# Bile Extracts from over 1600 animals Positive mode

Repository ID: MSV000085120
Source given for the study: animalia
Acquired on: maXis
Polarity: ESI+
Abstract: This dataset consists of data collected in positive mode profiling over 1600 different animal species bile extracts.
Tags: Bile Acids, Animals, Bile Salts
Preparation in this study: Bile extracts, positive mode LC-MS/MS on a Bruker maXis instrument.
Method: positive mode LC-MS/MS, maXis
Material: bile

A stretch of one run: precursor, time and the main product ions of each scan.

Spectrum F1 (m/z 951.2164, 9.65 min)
(541.1201 100)
(542.1282 50)
(467.0944 36)
(433.0740 32)
(543.1168 27)
(615.1492 15)
(434.0832 12)
(468.0976 12)
(616.1287 12)
(433.0186 11)
(359.0654 10)
(723.4971 9)
(226.9479 8)
(507.0880 8)

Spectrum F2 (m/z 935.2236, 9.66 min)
(932.2252 100)
(931.2302 76)
(933.2281 76)
(935.2311 12)
(930.2280 5)
(933.0638 5)
(930.9990 4)
(866.6680 3)
(931.9763 3)

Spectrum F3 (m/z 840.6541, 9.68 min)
(840.6541 100)
(226.9541 9)
(146.9708 4)
(146.9914 3)
(184.0732 3)
(723.4695 3)
(599.4917 3)
(723.4346 3)
(282.2904 2)
(129.9917 2)
(780.5107 2)
(597.5024 2)
(655.5790 2)
(780.5504 2)

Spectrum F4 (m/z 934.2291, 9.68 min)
(931.2335 100)
(932.2345 68)
(930.2398 55)
(934.2222 22)
(226.9545 11)
(867.6712 9)
(932.0797 8)
(866.6674 8)
(305.9852 7)
(158.9680 6)
(808.6156 6)
(930.0079 6)
(866.6021 5)
(931.0072 5)

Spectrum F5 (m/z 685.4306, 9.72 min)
(685.4308 100)

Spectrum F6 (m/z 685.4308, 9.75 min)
(685.4310 100)

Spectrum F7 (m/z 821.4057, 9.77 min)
(685.4320 100)
(686.4370 45)
(687.4383 14)
(638.6030 7)
(282.2703 5)
(688.4606 4)
(685.2780 4)
(686.3173 3)
(158.0982 3)
(726.4485 3)

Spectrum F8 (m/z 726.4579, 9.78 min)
(685.4323 100)
(686.4351 44)
(687.4398 11)

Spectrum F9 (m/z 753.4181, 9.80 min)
(685.4313 100)
(686.4391 33)
(686.3981 29)
(687.4435 19)
(158.9635 7)
(184.0732 7)
(685.2881 6)
(439.1762 6)
(551.3049 6)
(495.2876 5)
(551.4160 5)
(607.3727 5)
(218.9252 5)
(615.5195 5)

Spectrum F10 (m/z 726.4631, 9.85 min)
(685.4355 100)
(686.4396 48)
(687.4420 13)
(588.5295 8)
(589.5274 4)

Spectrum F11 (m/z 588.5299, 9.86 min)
(588.5288 100)
(216.9277 7)
(105.0742 3)
(519.2280 3)
(519.4368 3)

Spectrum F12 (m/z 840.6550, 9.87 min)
(840.6506 100)
(226.9513 12)
(146.9841 10)
(184.0753 9)
(723.4626 8)
(838.5161 8)
(839.0921 8)
(178.1232 6)
(179.1593 6)
(723.4227 6)
(358.0431 5)
(362.9216 5)
(599.5103 5)
(837.5905 5)

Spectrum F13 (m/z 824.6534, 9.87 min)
(824.6535 100)
(685.4263 35)
(588.5206 20)
(686.4344 18)
(822.6348 15)
(589.5375 13)
(264.2680 13)
(226.9491 13)
(687.4545 11)
(184.0794 10)
(822.5280 9)
(687.4238 8)
(282.2784 7)
(165.1137 7)

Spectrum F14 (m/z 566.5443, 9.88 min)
(264.2676 100)
(226.9519 21)
(265.2695 21)
(282.2782 18)
(252.2721 14)
(158.9640 10)
(253.2735 5)
(284.2995 4)
(548.5355 4)
(283.2894 3)
(530.5229 3)

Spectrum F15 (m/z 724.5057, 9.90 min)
(685.4326 100)
(686.4377 30)
(588.5297 17)
(589.5252 6)
(687.4377 5)
(685.2594 4)

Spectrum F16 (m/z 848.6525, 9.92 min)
(848.6586 100)
(146.9814 11)
(782.5555 9)
(783.5582 8)
(216.9231 6)
(723.4953 5)
(226.9515 4)
(599.4995 4)
(597.4769 4)
(575.5074 4)
(724.4891 4)
(782.5056 3)
(577.5053 3)
(780.5262 3)

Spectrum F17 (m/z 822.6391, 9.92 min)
(822.6349 100)
(686.4307 8)
(264.2675 7)
(685.4199 6)
(588.5362 5)
(282.2785 5)
(687.4672 3)
(820.6265 3)
(184.0718 3)
(628.5400 2)
(218.9189 2)
(685.3066 2)
(588.4719 2)
(639.6061 2)

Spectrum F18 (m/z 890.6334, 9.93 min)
(822.6407 100)
(823.6359 52)
(824.6583 29)
(824.6073 14)
(825.6536 9)
(832.5846 6)
(824.5286 5)
(844.6130 4)
(158.9515 4)
(773.5018 4)
(374.8873 3)
(771.3975 3)

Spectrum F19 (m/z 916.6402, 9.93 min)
(848.6547 100)
(849.6527 47)
(782.5671 34)
(850.6568 28)
(146.9827 13)
(782.5053 12)
(850.5886 11)
(783.5883 10)
(599.4886 9)
(216.9158 8)
(158.9634 8)
(849.5252 7)
(577.5060 7)
(848.4600 7)

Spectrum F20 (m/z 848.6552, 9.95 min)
(848.6580 100)
(146.9832 9)
(782.5719 7)
(723.4761 4)
(783.5818 3)
(782.4952 3)
(226.9445 2)
(783.4054 2)
(577.5174 2)
(599.5034 2)
(846.6761 2)
(780.5469 2)
(597.4893 2)
(600.4919 2)

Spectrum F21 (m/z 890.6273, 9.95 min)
(822.6367 100)
(823.6412 53)
(824.6601 34)
(825.6564 8)
(823.4929 7)
(146.9848 6)
(226.9516 6)
(832.5573 5)
(844.6290 4)
(649.5029 4)
(825.6047 3)

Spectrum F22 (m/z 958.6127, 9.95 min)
(822.6411 100)
(823.6398 43)
(824.6452 20)
(226.9536 10)
(823.4644 6)
(824.5603 6)
(825.6477 6)
(299.1751 5)
(955.7466 4)
(430.8866 3)
(822.3915 3)

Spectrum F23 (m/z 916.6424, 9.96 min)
(848.6562 100)
(849.6608 67)
(850.6664 23)
(782.5645 11)
(851.6653 8)
(599.4888 8)
(226.9456 7)
(782.4952 7)
(783.5632 6)
(849.4774 5)
(146.9795 5)
(723.4910 5)
(721.4349 4)
(257.1308 4)

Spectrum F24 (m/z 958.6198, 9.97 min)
(822.6403 100)
(823.6453 61)
(824.6483 21)
(226.9539 6)
(299.1849 6)
(825.6624 6)
(844.6393 5)

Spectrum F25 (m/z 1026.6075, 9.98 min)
(822.6415 100)
(823.6386 39)
(824.6414 16)
(844.6263 12)
(848.6641 9)
(226.9578 9)
(845.6282 8)
(824.5663 7)
(365.1186 7)
(826.6695 6)
(822.4702 6)
(649.5303 5)
(833.5456 4)
(313.0436 4)

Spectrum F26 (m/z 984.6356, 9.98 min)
(848.6591 100)
(849.6650 62)
(848.5720 23)
(850.6489 15)
(848.5129 14)
(223.0705 10)
(780.5403 10)
(355.0651 9)
(782.5547 8)
(783.5616 8)
(782.6230 7)
(783.5187 6)
(576.5081 6)
(833.4688 6)

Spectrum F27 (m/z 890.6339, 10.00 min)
(822.6414 100)
(823.6494 57)
(824.6490 16)
(823.5276 6)
(825.6623 5)
(822.4846 4)

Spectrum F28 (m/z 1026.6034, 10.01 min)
(822.6440 100)
(823.6458 45)
(824.6541 20)
(824.6176 9)
(845.6124 8)
(844.6053 7)
(226.9539 5)
(822.3504 4)
(506.3073 4)
(844.5071 4)
(329.0782 3)
(466.2940 3)

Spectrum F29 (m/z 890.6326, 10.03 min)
(822.6428 100)
(823.6490 49)
(824.6430 15)

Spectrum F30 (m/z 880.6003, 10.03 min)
(822.6432 100)
(823.6597 32)
(822.5707 20)
(824.6678 10)
(823.5266 6)
(824.5427 6)
(825.6470 5)
(323.0555 4)
(369.3591 4)
(146.9802 4)
(625.5261 4)
(313.0349 4)
(264.2012 4)
(823.7648 4)

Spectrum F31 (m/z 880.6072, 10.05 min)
(822.6468 100)
(823.6560 44)
(824.6508 13)
(823.5312 6)
(878.5585 5)
(822.4206 4)
(415.2111 4)
(824.5842 4)
(158.9703 3)

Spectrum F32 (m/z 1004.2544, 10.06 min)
(1004.2507 100)
(355.0691 9)
(356.0730 7)
(299.0616 7)
(373.0920 7)
(371.1098 6)
(822.6525 6)
(447.1149 6)
(360.0245 6)
(223.0621 5)
(357.0746 5)
(429.0869 5)
(375.0829 5)
(430.0866 4)

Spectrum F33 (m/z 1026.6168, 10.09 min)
(822.6423 100)
(823.6459 60)
(541.1252 32)
(824.6577 26)
(844.6359 21)
(543.1197 18)
(467.1090 13)
(542.1179 13)
(615.1084 10)
(616.1415 8)
(468.1096 8)
(617.1582 8)
(507.0952 7)
(581.1132 7)

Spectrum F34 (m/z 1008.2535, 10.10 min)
(1005.2504 100)
(1006.2500 63)
(1004.2524 53)
(1008.2444 15)
(1005.0802 8)
(1005.0196 4)
(1003.2553 4)

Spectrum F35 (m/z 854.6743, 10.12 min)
(854.6666 100)
(850.6910 13)
(784.5704 10)
(851.6617 9)
(783.5903 8)
(600.4750 7)
(226.9517 7)
(724.4680 7)
(782.5734 7)
(216.9308 6)
(146.9690 6)
(673.5103 6)
(463.9835 5)

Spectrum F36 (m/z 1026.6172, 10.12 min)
(822.6490 100)
(823.6604 42)
(824.6583 19)
(844.6257 17)
(541.1424 12)
(845.6410 9)
(507.0923 9)
(823.5465 7)
(226.9526 7)
(822.5176 7)
(832.5806 6)
(824.5666 6)
(468.1008 6)
(845.5511 6)

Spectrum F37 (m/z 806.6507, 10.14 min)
(806.6483 100)
(184.0748 88)
(146.9841 17)
(623.5060 8)
(749.5157 7)
(265.2686 6)
(625.5029 5)
(264.2707 5)
(184.0119 5)
(641.5096 5)
(747.4288 4)
(203.0533 4)
(603.5391 4)
(601.5197 4)

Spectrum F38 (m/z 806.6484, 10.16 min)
(806.6417 100)
(184.0733 52)
(146.9800 11)
(264.2638 7)
(623.4995 6)
(226.9502 4)
(625.5283 4)
(749.5031 3)
(603.5349 3)
(125.0044 3)
(747.4953 2)
(134.9806 2)
(601.5072 2)
(574.4182 2)

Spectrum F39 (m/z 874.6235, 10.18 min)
(806.6506 100)
(807.6500 59)
(808.6472 17)
(806.4412 9)
(809.5807 9)
(808.5639 9)
(146.9852 5)
(226.9599 5)
(625.4960 5)
(828.6699 4)
(176.0666 4)
(748.5020 4)
(747.3652 3)
(749.4529 3)

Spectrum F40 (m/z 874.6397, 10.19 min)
(806.6447 100)
(807.6581 41)
(808.6294 13)
(806.5292 13)
(808.5763 9)
(807.5597 8)
(226.9529 6)
(623.4604 6)
(623.4971 5)
(806.4601 5)
(146.9890 5)
(748.4881 4)
(158.9717 4)
(806.7733 4)

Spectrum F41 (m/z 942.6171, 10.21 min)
(806.6458 100)
(807.6405 49)
(226.9559 14)
(808.6403 13)
(806.5160 8)
(216.9125 8)
(807.5138 7)
(809.6459 7)
(294.9398 6)
(262.9508 5)
(624.4886 5)
(806.4485 5)

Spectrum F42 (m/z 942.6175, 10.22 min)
(806.6489 100)
(807.6445 45)
(226.9530 12)
(808.5872 11)
(806.5547 11)
(806.4117 9)
(808.6673 9)
(748.5005 7)
(158.9652 6)
(809.5873 6)
(623.5198 5)
(940.7715 5)
(270.9638 5)

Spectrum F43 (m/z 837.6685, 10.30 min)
(184.0740 100)
(226.9523 100)
(146.9820 91)
(158.9668 46)
(650.5164 42)
(146.9577 37)
(294.9348 33)
(833.6588 30)
(833.5940 30)
(216.9234 29)
(834.6671 29)
(651.5032 28)
(775.5085 27)
(836.1628 25)

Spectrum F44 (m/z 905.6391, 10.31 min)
(836.6633 100)
(837.6565 56)
(838.6661 22)
(839.6730 9)
(226.9498 9)
(836.4987 8)
(840.6553 6)
(838.5486 6)
(362.9185 5)
(837.4880 5)
(858.5662 5)
(837.5389 4)
(836.4418 4)
(242.9149 4)

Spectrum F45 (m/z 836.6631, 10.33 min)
(836.6609 100)
(650.5249 7)
(146.9839 6)
(649.5224 5)
(773.5116 4)
(226.9520 3)
(184.0759 2)
(832.6703 2)
(833.6742 2)
(833.6035 2)
(362.9257 2)
(832.5963 2)
(651.5378 2)
(484.3399 2)

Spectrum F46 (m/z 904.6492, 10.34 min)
(836.6616 100)
(837.6654 47)
(838.6711 19)
(226.9528 6)
(649.5397 5)
(839.6172 5)
(838.5710 5)
(837.4757 4)
(650.5278 4)
(839.7090 4)
(834.5991 4)
(146.9857 3)
(773.5079 3)
(832.6487 3)

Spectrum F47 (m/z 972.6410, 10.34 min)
(836.6622 100)
(837.6688 64)
(838.6584 18)
(226.9542 15)
(838.5850 9)
(649.5168 8)
(146.9824 8)
(836.4839 7)
(833.5962 6)
(774.4958 6)
(362.9106 6)
(226.8701 6)
(773.5108 6)
(834.6292 5)

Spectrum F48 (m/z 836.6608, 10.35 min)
(836.6611 100)
(649.5184 3)
(184.0735 3)
(650.5157 2)
(146.9800 2)
(833.5399 2)
(834.6044 2)
(226.9535 2)
(674.5978 1)
(833.6241 1)
(627.5439 1)
(832.5752 1)
(773.5030 1)
(362.9196 1)

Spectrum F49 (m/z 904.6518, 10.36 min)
(836.6589 100)
(837.6613 50)
(838.6734 16)
(839.6715 7)
(836.4781 5)
(146.9821 4)
(837.4952 4)
(226.9507 3)
(834.5829 3)

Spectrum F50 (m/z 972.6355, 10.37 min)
(836.6584 100)
(837.6711 50)
(838.6616 18)
(226.9556 7)
(836.5089 6)
(362.9189 6)
(832.5909 5)
(833.5771 4)
(649.5190 4)
(839.6259 3)
(774.5056 3)
(838.5011 3)
(146.9841 3)
(822.6621 3)

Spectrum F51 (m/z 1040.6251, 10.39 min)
(836.6545 100)
(837.6584 50)
(836.5624 30)
(837.5763 20)
(226.9460 13)
(858.6387 10)
(838.6292 10)
(838.6952 9)
(859.6453 8)
(839.6699 7)
(158.9590 7)
(362.9210 7)
(858.5613 7)
(649.4985 6)

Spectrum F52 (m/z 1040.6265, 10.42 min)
(836.6555 100)
(837.6534 49)
(838.6562 21)
(836.5404 15)
(858.5941 11)
(832.5737 10)
(226.9491 8)
(833.5900 7)
(859.6531 6)
(294.9342 5)
(225.0332 5)
(836.2966 4)
(650.5221 4)
(398.2200 4)

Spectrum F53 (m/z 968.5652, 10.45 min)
(836.6566 100)
(837.6755 28)
(832.5907 17)
(773.5003 12)
(833.5737 9)
(649.5043 8)
(774.5045 7)
(226.9483 6)
(158.9710 5)
(836.4595 5)
(226.9239 4)
(650.5210 4)
(858.5829 4)
(649.4435 3)

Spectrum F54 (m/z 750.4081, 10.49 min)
(709.3824 100)
(711.3913 61)
(710.3848 50)
(712.3801 17)
(616.5679 10)
(712.3278 8)
(175.0385 8)
(711.2583 7)
(617.5612 6)
(511.4158 5)
(459.3441 5)
(710.2617 5)
(709.1898 4)
(135.0115 4)

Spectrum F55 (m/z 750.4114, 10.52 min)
(709.3849 100)
(711.3813 46)
(710.3922 42)
(712.3781 14)
(750.4147 9)
(616.5764 8)
(544.2653 7)
(713.4019 4)
(270.9809 4)
(135.0083 4)
(695.3610 3)
(184.0676 3)

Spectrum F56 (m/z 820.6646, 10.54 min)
(820.6721 100)
(158.9684 11)
(226.9491 10)
(616.5773 7)
(146.9834 6)
(687.0290 5)
(216.9230 5)
(463.2336 5)
(418.9532 5)
(817.6235 5)
(175.0240 4)
(268.8138 4)

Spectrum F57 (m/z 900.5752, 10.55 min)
(836.6610 100)
(832.5873 34)
(773.5278 25)
(837.6660 21)
(836.5809 18)
(649.4936 15)
(649.5379 15)
(650.5242 12)
(773.4606 10)
(836.4879 9)
(146.9694 9)
(226.9497 6)
(833.5024 6)
(833.5899 5)

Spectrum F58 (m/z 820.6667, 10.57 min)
(820.6620 100)
(616.5705 6)
(135.0089 3)
(184.0699 3)
(372.0695 3)
(226.9553 3)
(495.2019 2)
(677.5822 2)
(340.9581 2)
(545.2785 2)
(431.8904 2)

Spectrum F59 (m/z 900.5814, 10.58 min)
(836.6560 100)
(832.5776 28)
(773.5176 21)
(837.6662 19)
(649.5256 19)
(833.5915 17)
(146.9805 11)
(649.4855 10)
(834.6036 8)
(650.5297 8)
(158.9619 8)
(226.9605 7)
(243.9463 6)
(833.6663 6)

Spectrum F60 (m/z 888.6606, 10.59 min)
(820.6630 100)
(822.6502 58)
(226.9510 41)
(821.6555 35)
(822.5954 21)
(823.6624 21)
(158.9630 20)
(832.5735 13)
(823.5747 11)
(822.5140 10)
(824.6805 7)
(821.5858 6)
(194.0761 5)
(616.5571 5)

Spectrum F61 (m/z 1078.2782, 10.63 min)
(1078.2756 100)
(355.0702 25)
(359.0218 18)
(357.0641 17)
(356.0786 15)
(373.0986 14)
(372.1055 10)
(371.0948 9)
(299.0652 8)
(431.0844 8)
(167.0632 8)
(300.0565 7)
(158.9663 6)
(374.0898 6)

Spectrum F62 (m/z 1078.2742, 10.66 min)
(1078.2689 100)
(355.0708 25)
(356.0693 14)
(371.1067 12)
(373.0924 12)
(359.0273 12)
(357.0668 11)
(372.1059 11)
(299.0646 10)
(359.0010 8)
(431.0868 8)
(358.0654 8)
(445.1187 8)
(430.0921 7)

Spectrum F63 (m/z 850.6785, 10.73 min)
(850.6773 100)
(782.5656 9)
(146.9842 9)
(599.4941 8)
(723.4802 7)
(783.5712 7)
(848.6687 6)
(226.9503 5)
(781.5752 4)
(780.5541 3)
(783.5154 3)
(575.5071 3)
(533.7232 2)
(577.4916 2)

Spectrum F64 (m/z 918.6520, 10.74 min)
(850.6628 100)
(851.6752 47)
(782.5633 21)
(852.6825 21)
(852.6177 15)
(146.9855 14)
(783.5455 14)
(853.7010 11)
(850.5215 9)
(723.4925 8)
(724.4875 8)
(872.6817 8)
(851.5568 7)
(850.4030 7)

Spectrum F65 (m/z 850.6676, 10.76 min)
(850.6718 100)
(146.9848 5)
(782.5613 4)
(723.4906 3)
(226.9502 2)
(599.5013 2)
(848.6659 2)
(600.4821 2)
(577.4950 2)
(783.5789 2)
(578.5243 1)
(783.4958 1)
(544.2736 1)
(848.2618 1)

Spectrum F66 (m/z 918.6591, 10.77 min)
(850.6687 100)
(851.6859 61)
(852.6810 32)
(782.5559 13)
(853.6949 12)
(723.4720 11)
(850.4960 10)
(872.6342 6)
(872.6802 6)
(146.9827 6)
(783.5524 5)
(782.4936 5)
(783.4576 4)
(853.6106 4)

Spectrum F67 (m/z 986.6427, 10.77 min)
(850.6733 100)
(851.6756 45)
(852.6561 15)
(852.6981 12)
(782.5615 9)
(850.5386 9)
(783.5580 7)
(355.0732 6)
(918.6393 6)
(783.5180 5)
(984.6548 5)
(853.6534 4)
(984.7652 4)
(854.7222 4)

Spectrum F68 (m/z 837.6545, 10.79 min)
(837.6558 100)
(226.9477 25)
(184.0733 22)
(362.9133 16)
(146.9870 16)
(651.5314 15)
(294.9411 10)
(650.4993 9)
(158.9669 9)
(833.5654 8)
(705.5203 7)
(775.5333 6)
(451.3340 6)
(774.4993 6)

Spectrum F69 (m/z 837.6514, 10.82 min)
(837.6575 100)
(226.9529 56)
(184.0725 26)
(294.9205 18)
(146.9837 18)
(650.5016 14)
(835.6879 12)
(243.9587 11)
(428.2654 10)
(833.5726 10)
(775.4986 10)
(338.9315 10)
(834.6714 10)
(185.1137 10)

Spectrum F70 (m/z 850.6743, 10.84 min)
(850.6746 100)
(782.5768 2)
(146.9836 1)
(599.4886 1)
(723.4846 1)
(783.5591 1)
(577.5073 1)
(848.6677 1)
(724.5090 1)

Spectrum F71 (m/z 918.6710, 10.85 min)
(850.6786 100)
(851.6771 49)
(852.6902 13)
(853.6872 5)
(873.6663 4)
(782.5714 3)
(852.5713 3)

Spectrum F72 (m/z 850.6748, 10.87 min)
(850.6747 100)
(146.9837 2)
(782.5698 2)
(723.4965 1)
(599.5093 1)
(599.4680 1)
(600.4935 1)
(484.3192 1)
(848.6183 1)
(780.5469 1)

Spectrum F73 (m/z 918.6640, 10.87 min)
(850.6771 100)
(851.6766 53)
(852.6745 14)
(782.5698 6)
(853.6920 5)
(872.6532 4)
(851.5092 3)

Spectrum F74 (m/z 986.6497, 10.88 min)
(850.6760 100)
(851.6832 55)
(852.6826 17)
(851.5779 10)
(850.4807 7)
(850.5385 6)
(853.6650 5)
(853.6246 5)
(782.5651 4)
(355.0695 3)
(852.5778 3)
(208.1378 3)

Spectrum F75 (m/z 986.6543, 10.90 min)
(850.6680 100)
(851.6748 48)
(852.6846 16)
(851.5642 9)
(850.5074 8)
(851.4993 6)
(853.6711 6)
(852.5703 4)
(782.5566 3)

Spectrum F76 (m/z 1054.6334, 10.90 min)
(850.6680 100)
(851.6806 55)
(872.6498 11)
(852.6940 11)
(850.5579 11)
(226.9479 9)
(782.5500 9)
(146.9850 8)
(850.4724 6)
(852.6475 6)
(851.5873 6)
(873.6633 5)
(229.0848 4)
(268.9535 4)

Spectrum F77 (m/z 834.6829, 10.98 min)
(834.6796 100)
(649.5232 32)
(146.9844 30)
(832.5750 18)
(184.0734 14)
(773.4755 12)
(650.5067 11)
(773.5126 10)
(774.5092 10)
(226.9529 8)
(832.5242 7)
(627.5341 6)
(650.4264 6)
(628.5438 5)

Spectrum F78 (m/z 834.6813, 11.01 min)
(834.6796 100)
(146.9834 26)
(649.5171 21)
(773.5168 13)
(650.5067 8)
(832.5859 7)
(226.9529 6)
(774.5361 5)
(341.3145 5)
(775.4914 4)
(651.5023 3)
(184.0821 3)
(627.5287 3)
(832.5052 3)

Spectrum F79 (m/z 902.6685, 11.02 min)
(834.6821 100)
(835.6885 68)
(836.6756 38)
(832.5746 20)
(226.9548 17)
(649.5074 17)
(837.6542 17)
(836.5819 14)
(773.4732 13)
(774.5085 13)
(833.5917 12)
(650.5113 12)
(834.5223 11)
(835.5537 11)

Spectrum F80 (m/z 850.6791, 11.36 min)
(850.6857 100)
(146.9870 25)
(782.5686 13)
(723.4827 12)
(226.9527 9)
(724.5126 8)
(783.5708 8)
(599.5142 7)
(599.4510 5)
(597.4778 4)
(782.6507 4)
(781.4351 4)
(721.4116 4)
(722.4889 4)

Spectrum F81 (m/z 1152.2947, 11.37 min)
(1152.2881 100)
(355.0772 34)
(429.0955 26)
(372.1046 26)
(430.0938 25)
(357.0649 21)
(373.0911 17)
(356.0739 16)
(447.1140 14)
(371.0959 12)
(431.0807 12)
(445.1167 12)
(297.0779 11)
(226.9543 9)

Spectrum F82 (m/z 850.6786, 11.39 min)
(850.6791 100)
(782.5620 23)
(146.9843 15)
(723.4851 12)
(599.4871 11)
(158.9682 9)
(782.5161 8)
(783.5496 7)
(782.4637 7)
(226.9525 7)
(600.5028 6)
(723.4414 6)
(577.4993 6)
(644.5652 4)

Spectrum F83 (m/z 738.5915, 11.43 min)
(670.6122 100)
(671.6167 48)
(672.6205 21)
(317.2149 10)
(670.4897 10)
(602.2238 7)
(673.5692 7)
(671.4697 6)
(318.2267 6)
(420.0081 5)
(674.5200 5)
(301.2031 5)
(670.3666 5)
(674.5744 5)

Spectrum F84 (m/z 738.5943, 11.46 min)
(670.6093 100)
(671.6127 54)
(317.2014 12)
(672.5945 11)
(671.5389 10)
(226.9527 8)
(670.4017 6)
(670.4600 6)
(501.4044 5)
(283.9761 5)

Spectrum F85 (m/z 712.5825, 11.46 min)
(644.5944 100)
(645.5917 53)
(644.5185 30)
(646.5999 18)
(645.4457 6)
(647.5125 5)
(644.3361 5)
(627.5898 4)
(352.8567 4)

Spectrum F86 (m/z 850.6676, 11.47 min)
(850.6793 100)
(158.9674 26)
(146.9842 23)
(782.5474 16)
(782.6017 12)
(226.9529 11)
(848.7189 10)
(645.5809 7)
(723.4927 7)
(724.4719 7)
(600.5027 6)
(644.6060 6)
(783.5901 6)
(599.4301 5)

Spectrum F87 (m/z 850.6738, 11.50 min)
(850.6832 100)
(226.9528 47)
(158.9679 42)
(146.9817 21)
(644.5983 18)
(723.5188 15)
(782.5127 13)
(782.5933 11)
(644.5283 7)
(599.4966 7)
(239.0973 6)
(600.5176 6)
(645.5938 6)
(783.5918 5)

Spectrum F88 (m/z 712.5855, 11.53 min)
(644.5927 100)
(645.6002 57)
(644.5029 19)
(646.6131 9)
(645.4424 5)
(138.0710 4)
(647.5305 4)
(647.6143 4)
(135.0058 4)
(438.1895 4)

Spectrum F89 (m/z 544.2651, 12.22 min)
(544.2654 100)
(542.2651 4)
(158.9652 3)
(542.2233 3)
(230.9336 2)
(226.9603 1)
(542.1817 1)

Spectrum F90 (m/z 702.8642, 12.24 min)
(226.9521 100)
(158.9650 18)
(362.9252 11)
(184.0730 5)
(430.9073 4)
(294.9410 3)

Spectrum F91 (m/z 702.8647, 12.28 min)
(226.9520 100)
(158.9701 25)
(184.0775 15)
(362.9247 13)
(294.9440 5)
(227.9528 5)
